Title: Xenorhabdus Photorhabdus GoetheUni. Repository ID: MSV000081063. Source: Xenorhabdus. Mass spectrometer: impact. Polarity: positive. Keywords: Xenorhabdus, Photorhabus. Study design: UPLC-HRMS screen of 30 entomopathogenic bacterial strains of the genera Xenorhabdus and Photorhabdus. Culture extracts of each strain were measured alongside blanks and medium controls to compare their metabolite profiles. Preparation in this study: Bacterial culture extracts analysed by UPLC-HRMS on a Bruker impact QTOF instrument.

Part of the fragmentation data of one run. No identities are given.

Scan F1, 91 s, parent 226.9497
picco 96.9333: 45
picco 108.9850: 169
picco 158.9639: 1000
picco 159.9661: 151
picco 163.1134: 78
picco 181.0847: 68
picco 189.1020: 66
picco 190.0855: 47
picco 216.0838: 64
picco 223.2110: 42

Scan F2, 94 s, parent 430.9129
picco 99.1139: 165
picco 110.0685: 161
picco 115.9526: 165
picco 135.0251: 178
picco 141.1616: 203
picco 144.9807: 157
picco 149.0216: 1000
picco 157.0824: 434
picco 189.0200: 240
picco 199.0708: 153
picco 228.1566: 182
picco 240.0756: 157
picco 242.0298: 207
picco 276.1774: 178
picco 284.2583: 186
picco 416.1647: 211
picco 418.2143: 153
picco 428.2509: 190

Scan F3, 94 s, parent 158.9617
picco 96.9948: 178
picco 97.9653: 161
picco 102.0449: 118
picco 103.0535: 286
picco 105.0696: 141
picco 108.9509: 109
picco 112.0201: 145
picco 115.0536: 355
picco 117.0665: 260
picco 119.0333: 125
picco 127.0847: 102
picco 127.9390: 132
picco 128.0611: 201
picco 129.0574: 112
picco 130.0634: 1000
picco 143.0599: 105
picco 144.0791: 724
picco 145.0826: 158

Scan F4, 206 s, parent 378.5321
picco 110.0678: 369
picco 116.0703: 1000
picco 120.0796: 351
picco 129.0986: 581
picco 196.0598: 351
picco 233.0951: 707
picco 233.1268: 910
picco 244.1636: 658
picco 247.1087: 387
picco 261.1217: 383
picco 279.1346: 369
picco 289.1564: 378
picco 319.1767: 387
picco 326.1699: 509
picco 327.6644: 432
picco 341.9814: 378
picco 358.1886: 545
picco 376.1830: 729

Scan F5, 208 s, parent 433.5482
picco 101.0691: 425
picco 110.0692: 847
picco 129.1002: 312
picco 157.0811: 227
picco 181.0975: 222
picco 217.1177: 654
picco 235.1142: 259
picco 278.1429: 270
picco 285.1020: 423
picco 296.1584: 192
picco 310.1407: 380
picco 314.1696: 218
picco 324.1386: 381
picco 332.6551: 385
picco 349.1613: 256
picco 388.1685: 1000
picco 388.6747: 245
picco 413.1620: 306

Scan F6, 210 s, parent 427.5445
picco 101.0699: 490
picco 110.0702: 1000
picco 129.1000: 871
picco 136.0743: 259
picco 155.1154: 256
picco 169.1335: 264
picco 180.0218: 219
picco 181.0985: 229
picco 201.0833: 219
picco 217.1170: 219
picco 235.1190: 221
picco 266.1242: 271
picco 268.1231: 221
picco 269.1074: 378
picco 302.1430: 413
picco 318.1583: 249
picco 380.1722: 383
picco 397.1683: 301

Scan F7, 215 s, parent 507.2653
picco 110.0696: 764
picco 111.0726: 53
picco 129.1002: 185
picco 136.0735: 63
picco 147.1108: 167
picco 181.1328: 52
picco 196.0596: 53
picco 217.1175: 63
picco 240.1245: 50
picco 244.1662: 486
picco 245.1688: 92
picco 248.1531: 54
picco 266.1621: 124
picco 358.1406: 61
picco 377.1949: 77
picco 420.2162: 84
picco 488.2927: 58
picco 507.2665: 1000

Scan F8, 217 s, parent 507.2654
picco 110.0692: 936
picco 115.0830: 89
picco 129.1003: 331
picco 147.1111: 167
picco 213.1253: 110
picco 217.1307: 99
picco 226.1555: 166
picco 244.1660: 646
picco 245.1705: 97
picco 266.1611: 111
picco 313.1523: 88
picco 363.1789: 112
picco 371.6880: 87
picco 377.1900: 121
picco 395.2059: 112
picco 396.2056: 94
picco 420.2108: 124
picco 507.2646: 1000

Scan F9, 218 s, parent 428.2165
picco 101.0687: 58
picco 183.1487: 54
picco 217.1179: 341
picco 269.1061: 112
picco 296.1593: 115
picco 314.1707: 223
picco 314.8307: 69
picco 315.1705: 55
picco 324.6549: 83
picco 356.1801: 128
picco 366.1738: 59
picco 380.1713: 531
picco 380.6719: 213
picco 381.1732: 65
picco 397.1644: 59
picco 422.2133: 1000
picco 422.8818: 257
picco 428.2178: 133

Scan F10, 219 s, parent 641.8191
picco 101.0699: 38
picco 217.1173: 213
picco 269.1060: 138
picco 314.1706: 931
picco 315.1733: 139
picco 380.1684: 125
picco 380.6743: 111
picco 397.1646: 56
picco 429.2036: 54
picco 471.2389: 78
picco 485.2406: 100
picco 485.7404: 55
picco 486.2383: 49
picco 533.7681: 93
picco 534.2672: 38
picco 573.3157: 76
picco 641.8214: 1000

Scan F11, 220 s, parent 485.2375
picco 101.0700: 563
picco 110.0696: 1000
picco 119.0816: 267
picco 129.1007: 502
picco 191.0809: 249
picco 212.1521: 238
picco 216.0403: 245
picco 217.1186: 318
picco 230.1127: 238
picco 235.1385: 281
picco 244.1658: 606
picco 257.0781: 263
picco 266.1287: 249
picco 315.1597: 231
picco 325.1555: 256
picco 368.1520: 245
picco 380.1710: 350
picco 485.2398: 300

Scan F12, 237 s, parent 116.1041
picco 95.0560: 390
picco 98.0959: 320
picco 113.1077: 210
picco 114.0901: 200
picco 116.1071: 1000

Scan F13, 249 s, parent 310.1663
picco 104.0510: 763
picco 116.0687: 44
picco 120.0791: 178
picco 129.1010: 175
picco 130.0846: 96
picco 147.1117: 200
picco 217.1338: 210
picco 226.1543: 80
picco 244.1648: 1000
picco 245.1278: 109
picco 245.1480: 85
picco 245.1687: 110
picco 251.1215: 60

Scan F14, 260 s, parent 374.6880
picco 102.0533: 98
picco 104.0510: 105
picco 129.1006: 88
picco 130.0846: 58
picco 147.1114: 181
picco 167.0813: 723
picco 168.0847: 60
picco 185.0917: 376
picco 215.0844: 125
picco 217.1330: 213
picco 226.1546: 105
picco 233.0953: 325
picco 244.1652: 1000
picco 245.1295: 103
picco 245.1484: 134
picco 245.1674: 116
picco 261.0905: 49
picco 340.1321: 52

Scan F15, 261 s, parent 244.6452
picco 98.0583: 161
picco 103.0521: 204
picco 105.0684: 106
picco 106.0712: 63
picco 112.0250: 53
picco 120.0792: 932
picco 121.0825: 174
picco 125.0691: 67
picco 126.0780: 66
picco 148.0744: 41
picco 153.0644: 177
picco 154.0723: 1000
picco 155.0758: 126
picco 172.1126: 160
picco 217.1337: 58

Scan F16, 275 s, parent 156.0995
picco 96.0437: 154
picco 97.0366: 216
picco 102.0438: 175
picco 104.0452: 147
picco 113.9616: 151
picco 115.0043: 137
picco 115.0528: 438
picco 117.0538: 377
picco 117.0805: 130
picco 118.0640: 1000
picco 119.0770: 123
picco 120.0798: 151
picco 129.0555: 212
picco 130.0637: 428
picco 134.0694: 147
picco 143.0530: 151
picco 144.0794: 168
picco 154.0724: 192

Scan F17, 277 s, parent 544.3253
picco 99.0895: 313
picco 126.1007: 109
picco 128.1056: 75
picco 129.1011: 81
picco 181.1449: 113
picco 212.1763: 73
picco 215.1332: 65
picco 245.1289: 62
picco 294.2287: 61
picco 367.2701: 320
picco 368.2724: 78
picco 409.2918: 1000
picco 410.2945: 244
picco 427.3017: 81
picco 466.3495: 476
picco 467.3526: 119
picco 500.3376: 102
picco 544.3271: 930

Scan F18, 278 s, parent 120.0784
picco 102.0445: 154
picco 102.0661: 101
picco 103.0519: 1000
picco 104.0547: 219
picco 105.0422: 116
picco 105.0667: 77
picco 108.9480: 87
picco 109.9414: 65
picco 117.0577: 87
picco 120.0798: 239

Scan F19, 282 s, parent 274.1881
picco 100.0741: 53
picco 124.0857: 69
picco 128.1057: 385
picco 140.0988: 135
picco 151.0855: 88
picco 156.1016: 50
picco 167.1541: 113
picco 195.1491: 83
picco 202.1343: 48
picco 203.1177: 193
picco 212.1755: 55
picco 220.1441: 1000
picco 221.1478: 125
picco 237.1721: 48
picco 245.1398: 214
picco 254.1975: 256
picco 262.1660: 286
picco 263.1693: 56

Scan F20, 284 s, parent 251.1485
picco 95.0593: 377
picco 100.0736: 297
picco 105.0685: 437
picco 107.0564: 297
picco 110.0696: 898
picco 120.0788: 1000
picco 124.0864: 339
picco 126.0317: 288
picco 129.1020: 377
picco 135.0534: 284
picco 136.0724: 381
picco 136.0863: 441
picco 150.1284: 369
picco 167.0821: 754
picco 167.1553: 411
picco 174.1014: 267
picco 208.1458: 318
picco 233.1287: 381

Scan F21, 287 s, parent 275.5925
picco 98.0815: 92
picco 100.0740: 70
picco 124.0859: 124
picco 128.1053: 110
picco 142.0961: 56
picco 156.1022: 41
picco 167.1543: 196
picco 195.1486: 95
picco 209.1750: 70
picco 212.1757: 133
picco 220.1440: 222
picco 224.1224: 43
picco 237.1693: 74
picco 254.1972: 1000
picco 255.2011: 144
picco 262.1664: 73
picco 272.2082: 149
picco 273.1669: 46

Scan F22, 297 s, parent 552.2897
picco 116.0692: 44
picco 129.1005: 42
picco 147.0753: 62
picco 183.1486: 41
picco 200.1399: 79
picco 213.1233: 41
picco 228.1341: 69
picco 229.1547: 125
picco 230.1138: 46
picco 244.1291: 518
picco 245.1303: 74
picco 325.1870: 66
picco 326.2065: 1000
picco 327.2101: 196
picco 394.2268: 42
picco 552.2944: 60

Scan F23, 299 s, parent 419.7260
picco 133.0594: 53
picco 155.0804: 133
picco 183.1490: 116
picco 213.0867: 113
picco 217.1333: 113
picco 230.1131: 1000
picco 231.1161: 97
picco 245.1281: 96
picco 252.1338: 90
picco 337.2231: 266
picco 338.2263: 49
picco 365.2177: 225
picco 366.2210: 43
picco 399.2023: 98

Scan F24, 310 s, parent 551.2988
picco 183.1140: 57
picco 200.1394: 714
picco 201.1425: 79
picco 215.1390: 544
picco 216.1416: 67
picco 228.1338: 293
picco 250.1163: 49
picco 308.1970: 52
picco 316.1861: 80
picco 326.2072: 208
picco 360.1915: 99
picco 389.2103: 111
picco 417.7393: 71
picco 437.7363: 1000
picco 438.2373: 451
picco 438.7385: 159
picco 439.2421: 47
picco 551.3005: 253

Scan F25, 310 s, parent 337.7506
picco 110.0695: 654
picco 114.0902: 158
picco 116.0690: 1000
picco 134.0951: 155
picco 142.0848: 150
picco 162.0913: 217
picco 166.0607: 161
picco 171.1480: 140
picco 183.1479: 84
picco 190.0875: 157
picco 202.1902: 96
picco 215.1393: 313
picco 220.1080: 106
picco 223.1551: 250
picco 237.1348: 338
picco 251.1507: 328
picco 279.1442: 82
picco 312.2284: 92

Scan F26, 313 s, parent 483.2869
picco 183.1489: 73
picco 211.1437: 117
picco 215.1387: 1000
picco 216.1420: 91
picco 316.1859: 90
picco 417.7387: 62
picco 424.7477: 41
picco 474.2823: 87
picco 474.7815: 49
picco 483.2885: 61

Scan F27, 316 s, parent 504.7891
picco 116.0690: 300
picco 173.1286: 133
picco 201.1237: 61
picco 213.0856: 98
picco 213.1226: 73
picco 229.0964: 63
picco 229.1540: 72
picco 230.1131: 1000
picco 231.1169: 97
picco 244.1287: 45
picco 325.1852: 62
picco 326.2074: 56
picco 401.2341: 63
picco 468.2455: 88
picco 476.2596: 45
picco 501.2909: 61
picco 501.7857: 41
picco 504.7843: 45

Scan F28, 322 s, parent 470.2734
picco 116.0689: 73
picco 155.0799: 70
picco 213.1216: 42
picco 217.1330: 45
picco 229.1541: 1000
picco 230.1576: 134
picco 245.1254: 48
picco 342.2028: 118
picco 342.7030: 43
picco 356.2013: 89
picco 390.7272: 75
picco 404.7270: 267
picco 405.2278: 93
picco 410.2512: 43
picco 437.2861: 48
picco 455.2962: 219
picco 456.3008: 42
picco 470.2737: 591

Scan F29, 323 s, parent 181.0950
picco 97.9663: 302
picco 103.0522: 142
picco 109.0988: 130
picco 110.0600: 148
picco 111.0669: 148
picco 115.0518: 211
picco 117.0563: 184
picco 123.0553: 208
picco 125.0681: 139
picco 133.0758: 133
picco 137.0780: 136
picco 151.0495: 354
picco 153.0638: 507
picco 165.0646: 151
picco 166.0731: 160
picco 167.0725: 142
picco 172.0737: 130
picco 181.0975: 1000

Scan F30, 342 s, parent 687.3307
picco 116.0684: 68
picco 183.1490: 70
picco 211.1435: 72
picco 212.1021: 141
picco 213.1232: 687
picco 214.1259: 65
picco 217.0820: 159
picco 217.1350: 100
picco 229.1541: 1000
picco 230.1576: 124
picco 244.1300: 87
picco 288.1194: 127
picco 440.2486: 388
picco 441.2520: 89
picco 578.8074: 90
picco 678.8232: 82
picco 685.3657: 292
picco 687.3332: 156

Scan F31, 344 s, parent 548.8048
picco 116.0689: 90
picco 136.0744: 133
picco 183.1486: 114
picco 197.1277: 110
picco 211.1432: 111
picco 213.0865: 112
picco 217.1325: 83
picco 229.1529: 72
picco 230.1128: 677
picco 231.0972: 1000
picco 232.1006: 96
picco 235.1433: 202
picco 245.1257: 92
picco 263.1379: 151
picco 312.1917: 119
picco 326.2069: 125
picco 337.2242: 212
picco 365.2174: 252

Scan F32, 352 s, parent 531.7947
picco 116.0683: 112
picco 183.1117: 140
picco 183.1487: 53
picco 211.1078: 108
picco 213.1229: 70
picco 215.1387: 1000
picco 216.1424: 144
picco 229.1529: 115
picco 308.1958: 61
picco 316.1858: 78
picco 319.6773: 71
picco 326.2065: 64
picco 368.2077: 107
picco 409.2438: 71
picco 417.7385: 270
picco 418.2414: 97
picco 426.7450: 350
picco 427.2469: 103

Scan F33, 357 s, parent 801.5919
picco 114.0885: 208
picco 142.0851: 335
picco 155.0806: 149
picco 211.1441: 226
picco 213.1592: 629
picco 215.1391: 194
picco 229.1531: 178
picco 230.1136: 236
picco 244.1287: 572
picco 245.1309: 169
picco 263.1384: 152
picco 326.2438: 953
picco 327.2432: 213
picco 360.1913: 577
picco 439.3275: 1000
picco 440.3314: 187
picco 600.4147: 254
picco 801.5931: 152

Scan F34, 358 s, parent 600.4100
picco 116.0680: 308
picco 134.0944: 117
picco 185.1654: 175
picco 213.1599: 481
picco 217.0812: 120
picco 217.1347: 105
picco 229.1541: 235
picco 244.1322: 289
picco 272.1276: 1000
picco 273.1315: 141
picco 312.2282: 481
picco 314.1494: 340
picco 315.1521: 104
picco 326.2055: 124
picco 360.1926: 107
picco 473.3124: 468
picco 586.3942: 429
picco 587.3991: 161

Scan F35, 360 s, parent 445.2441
picco 134.0952: 305
picco 136.0744: 987
picco 155.0801: 207
picco 213.1594: 135
picco 217.1330: 309
picco 229.1543: 946
picco 235.1439: 1000
picco 236.1472: 127
picco 245.1281: 375
picco 263.1386: 437
picco 286.1757: 263
picco 326.2437: 341
picco 343.2357: 175
picco 360.2278: 133
picco 383.2283: 923
picco 384.2315: 177
picco 399.2018: 394
picco 399.7773: 129

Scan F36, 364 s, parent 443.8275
picco 134.0951: 623
picco 136.0743: 200
picco 142.0848: 203
picco 202.1910: 566
picco 213.1593: 405
picco 229.1545: 242
picco 235.1442: 236
picco 263.1958: 229
picco 312.2273: 492
picco 326.2434: 469
picco 343.2361: 1000
picco 343.7372: 437
picco 383.2292: 206
picco 399.7780: 960
picco 400.2793: 357
picco 411.2966: 283
picco 427.3029: 200
picco 443.8286: 200

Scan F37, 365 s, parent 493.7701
picco 116.0690: 1000
picco 117.0727: 53
picco 136.0743: 145
picco 183.1492: 70
picco 217.1327: 65
picco 229.1540: 72
picco 235.1439: 170
picco 245.1283: 71
picco 263.1385: 127
picco 330.2208: 50
picco 337.2225: 124
picco 365.2179: 142
picco 379.6967: 72
picco 380.1970: 42
picco 399.2028: 88
picco 409.2924: 91
picco 435.2891: 58
picco 480.2820: 59

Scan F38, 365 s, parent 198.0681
picco 107.0478: 41
picco 115.0510: 67
picco 128.0475: 123
picco 129.0559: 106
picco 130.0634: 127
picco 153.0576: 76
picco 154.0637: 428
picco 155.0631: 86
picco 167.0599: 44
picco 169.0757: 141
picco 170.0803: 81
picco 173.0314: 57
picco 180.0679: 47
picco 181.0760: 1000
picco 182.0833: 700
picco 183.0872: 79
picco 186.0373: 199
picco 198.0698: 230

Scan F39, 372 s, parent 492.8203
picco 116.0690: 980
picco 117.0722: 46
picco 183.1484: 66
picco 211.1438: 64
picco 229.1558: 44
picco 260.1826: 152
picco 316.2234: 248
picco 316.7240: 96
picco 326.2067: 54
picco 330.2209: 365
picco 330.7216: 114
picco 378.7475: 101
picco 379.2470: 41
picco 421.2928: 86
picco 421.7953: 54
picco 435.2890: 267
picco 435.7907: 114
picco 492.8211: 1000

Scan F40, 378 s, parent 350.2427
picco 114.0892: 176
picco 116.0690: 285
picco 128.1042: 232
picco 129.1021: 207
picco 134.0959: 525
picco 156.0987: 150
picco 185.1656: 111
picco 192.0869: 146
picco 192.1508: 129
picco 213.1618: 137
picco 231.0956: 119
picco 232.0972: 288
picco 235.1469: 147
picco 243.1808: 176
picco 341.7628: 130
picco 346.1542: 553
picco 347.1549: 220
picco 348.1490: 1000

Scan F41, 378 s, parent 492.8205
picco 116.0691: 996
picco 202.1913: 77
picco 213.1602: 84
picco 260.1817: 88
picco 312.2283: 216
picco 316.2237: 237
picco 316.7256: 91
picco 330.2206: 311
picco 330.7231: 137
picco 370.2343: 69
picco 378.7483: 116
picco 392.7700: 187
picco 393.2706: 73
picco 435.2897: 262
picco 435.7899: 112
picco 449.3123: 112
picco 449.8125: 68
picco 492.8210: 1000

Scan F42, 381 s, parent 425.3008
picco 114.0893: 125
picco 134.0950: 1000
picco 135.0984: 91
picco 142.0850: 254
picco 174.1295: 98
picco 190.0858: 120
picco 202.1911: 435
picco 233.1646: 119
picco 244.1674: 559
picco 261.1591: 118
picco 324.7094: 652
picco 325.2111: 262
picco 374.2434: 583
picco 375.2462: 146
picco 381.2513: 704
picco 381.7531: 306
picco 382.2551: 85
picco 425.3015: 135

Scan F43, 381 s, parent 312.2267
picco 99.0776: 197
picco 105.0680: 186
picco 108.0440: 188
picco 114.0892: 239
picco 119.0716: 273
picco 120.0804: 347
picco 125.0336: 254
picco 128.0332: 851
picco 129.0997: 358
picco 134.0958: 1000
picco 140.1060: 508
picco 142.0848: 236
picco 153.0651: 397
picco 162.0920: 390
picco 171.1502: 871
picco 181.0609: 488
picco 183.1136: 186
picco 194.0805: 242

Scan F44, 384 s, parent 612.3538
picco 116.0693: 476
picco 140.0806: 187
picco 199.1444: 310
picco 213.1233: 218
picco 215.1390: 178
picco 229.1555: 495
picco 230.1110: 219
picco 244.1296: 264
picco 245.1143: 402
picco 263.1393: 165
picco 298.2113: 196
picco 326.2061: 222
picco 326.2455: 314
picco 343.1961: 310
picco 344.1808: 1000
picco 345.1815: 234
picco 409.2906: 447
picco 609.3214: 165

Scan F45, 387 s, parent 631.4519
picco 114.0897: 488
picco 116.0688: 260
picco 120.0785: 104
picco 142.0853: 1000
picco 199.1061: 111
picco 213.1215: 101
picco 227.1017: 102
picco 227.1758: 147
picco 229.1541: 214
picco 231.1156: 100
picco 244.1314: 142
picco 255.1694: 191
picco 326.2416: 158
picco 340.2582: 361
picco 344.1798: 126
picco 357.2514: 150
picco 409.2915: 144
picco 501.3382: 119

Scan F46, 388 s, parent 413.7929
picco 100.1101: 395
picco 114.0896: 452
picco 134.0950: 218
picco 142.0848: 1000
picco 143.0885: 73
picco 202.1911: 222
picco 227.1755: 97
picco 234.1829: 201
picco 244.1320: 54
picco 255.1701: 135
picco 276.7101: 42
picco 314.7249: 232
picco 315.2263: 92
picco 340.2594: 104
picco 354.2750: 93
picco 371.2672: 268
picco 371.7680: 130
picco 388.2584: 78

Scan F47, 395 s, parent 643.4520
picco 140.1056: 204
picco 168.1016: 528
picco 169.1048: 60
picco 281.1854: 1000
picco 282.1882: 155
picco 442.2699: 186
picco 443.2735: 48
picco 643.4534: 41

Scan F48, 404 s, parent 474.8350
picco 114.0897: 375
picco 134.0952: 606
picco 142.0847: 1000
picco 185.1643: 223
picco 202.1908: 314
picco 213.1595: 369
picco 235.1723: 273
picco 244.1666: 137
picco 291.7145: 504
picco 292.2160: 174
picco 326.2432: 954
picco 372.2567: 449
picco 372.7595: 290
picco 374.2431: 803
picco 375.2473: 139
picco 428.7989: 403
picco 429.3003: 270
picco 430.7864: 256

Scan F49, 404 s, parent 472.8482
picco 114.0900: 425
picco 134.0950: 742
picco 142.0847: 989
picco 202.1911: 433
picco 235.1724: 316
picco 239.1384: 148
picco 244.1663: 181
picco 291.7146: 677
picco 292.2162: 255
picco 326.2435: 161
picco 372.2563: 661
picco 372.7572: 317
picco 374.2434: 1000
picco 374.7452: 157
picco 428.7987: 585
picco 429.3020: 225
picco 430.7860: 352
picco 431.2864: 158

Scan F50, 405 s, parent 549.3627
picco 116.0690: 331
picco 134.0946: 141
picco 142.0857: 186
picco 213.1602: 159
picco 229.1547: 1000
picco 230.1132: 404
picco 230.1571: 233
picco 244.1304: 162
picco 312.2278: 171
picco 326.2091: 129
picco 326.2436: 582
picco 327.2450: 165
picco 409.2907: 465
picco 435.2911: 142
picco 449.8114: 123
picco 545.3628: 207
picco 547.8484: 156
picco 549.3640: 818

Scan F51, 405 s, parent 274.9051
picco 95.0839: 412
picco 123.0395: 340
picco 128.1065: 1000
picco 130.9787: 529
picco 138.0895: 471
picco 144.0798: 967
picco 154.0852: 340
picco 165.0646: 340
picco 181.0956: 556
picco 226.1598: 386
picco 232.9455: 346
picco 240.1686: 444
picco 245.2278: 373
picco 250.8907: 359
picco 254.1967: 556
picco 268.2599: 359
picco 272.1201: 386
picco 273.1594: 386

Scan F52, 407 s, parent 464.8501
picco 114.0896: 372
picco 134.0953: 100
picco 142.0851: 1000
picco 143.0885: 61
picco 202.1908: 240
picco 227.1751: 339
picco 255.1702: 156
picco 283.7173: 286
picco 284.2187: 74
picco 326.2429: 49
picco 340.2589: 349
picco 341.2630: 68
picco 364.2592: 370
picco 364.7610: 130
picco 420.8014: 347
picco 421.3030: 167
picco 453.3430: 114
picco 464.8507: 89

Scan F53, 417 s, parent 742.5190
picco 140.1057: 116
picco 168.1018: 540
picco 169.1052: 59
picco 239.1754: 40
picco 244.1330: 93
picco 267.1698: 91
picco 281.1859: 657
picco 282.1894: 112
picco 380.2540: 1000
picco 381.2574: 208
picco 541.3380: 350
picco 542.3408: 121
picco 654.4211: 125
picco 655.4251: 48
picco 742.5217: 172

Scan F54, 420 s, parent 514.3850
picco 114.0897: 234
picco 142.0851: 807
picco 202.1910: 399
picco 213.1592: 313
picco 220.1673: 169
picco 227.1744: 208
picco 276.7094: 406
picco 277.2111: 155
picco 326.2434: 1000
picco 327.2454: 170
picco 333.2515: 854
picco 333.7529: 324
picco 340.2587: 449
picco 413.7933: 751
picco 414.2953: 350
picco 439.3271: 303
picco 470.3350: 448
picco 470.8367: 221

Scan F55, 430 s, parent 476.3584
picco 105.0675: 47
picco 114.0899: 81
picco 134.0950: 267
picco 142.0853: 149
picco 162.0912: 1000
picco 163.0951: 100
picco 190.0861: 846
picco 191.0890: 86
picco 202.1909: 76
picco 275.1738: 129
picco 303.1704: 102
picco 388.2602: 122

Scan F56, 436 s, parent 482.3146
picco 114.0896: 599
picco 134.0948: 831
picco 142.0855: 1000
picco 202.1910: 777
picco 229.1558: 394
picco 233.1626: 287
picco 244.1680: 318
picco 300.7099: 862
picco 301.2109: 489
picco 326.2444: 606
picco 357.2508: 286
picco 357.7547: 311
picco 374.2449: 623
picco 381.2499: 667
picco 381.7528: 420
picco 409.2904: 435
picco 437.7918: 847
picco 438.2966: 532

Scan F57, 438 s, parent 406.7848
picco 114.0899: 562
picco 134.0951: 918
picco 142.0849: 1000
picco 171.1491: 379
picco 185.1653: 179
picco 199.1445: 191
picco 213.1596: 324
picco 220.1673: 247
picco 225.1233: 221
picco 244.1330: 205
picco 312.2284: 304
picco 326.2437: 921
picco 350.2439: 409
picco 350.7435: 153
picco 376.3192: 156
picco 398.3335: 438
picco 398.8338: 245
picco 406.7868: 252

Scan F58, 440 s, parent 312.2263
picco 95.0835: 424
picco 116.0698: 842
picco 117.0746: 220
picco 119.0818: 173
picco 120.0052: 183
picco 128.1063: 177
picco 137.0708: 158
picco 144.0412: 207
picco 146.0365: 152
picco 155.1596: 149
picco 187.0483: 161
picco 188.0453: 449
picco 189.0503: 204
picco 200.1609: 192
picco 231.1213: 149
picco 273.1340: 1000
picco 274.1337: 173
picco 301.1321: 254

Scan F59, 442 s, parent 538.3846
picco 114.0895: 351
picco 134.0944: 510
picco 142.0846: 1000
picco 202.1918: 467
picco 213.1590: 342
picco 300.7093: 262
picco 326.2424: 436
picco 357.2509: 513
picco 357.7519: 304
picco 374.2439: 745
picco 388.2598: 266
picco 437.7931: 569
picco 438.2932: 441
picco 487.3275: 193
picco 494.3360: 412
picco 494.8369: 230
picco 501.3436: 263
picco 538.3910: 281

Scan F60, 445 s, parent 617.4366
picco 114.0899: 157
picco 142.0848: 227
picco 211.1797: 1000
picco 212.1836: 143
picco 213.1594: 164
picco 216.1499: 193
picco 234.1609: 510
picco 304.2394: 109
picco 326.2422: 167
picco 332.2320: 212
picco 333.2350: 78
picco 334.1915: 117
picco 349.2588: 422
picco 350.2623: 93
picco 351.2176: 532
picco 352.2208: 92
picco 464.2999: 90
picco 617.4373: 230
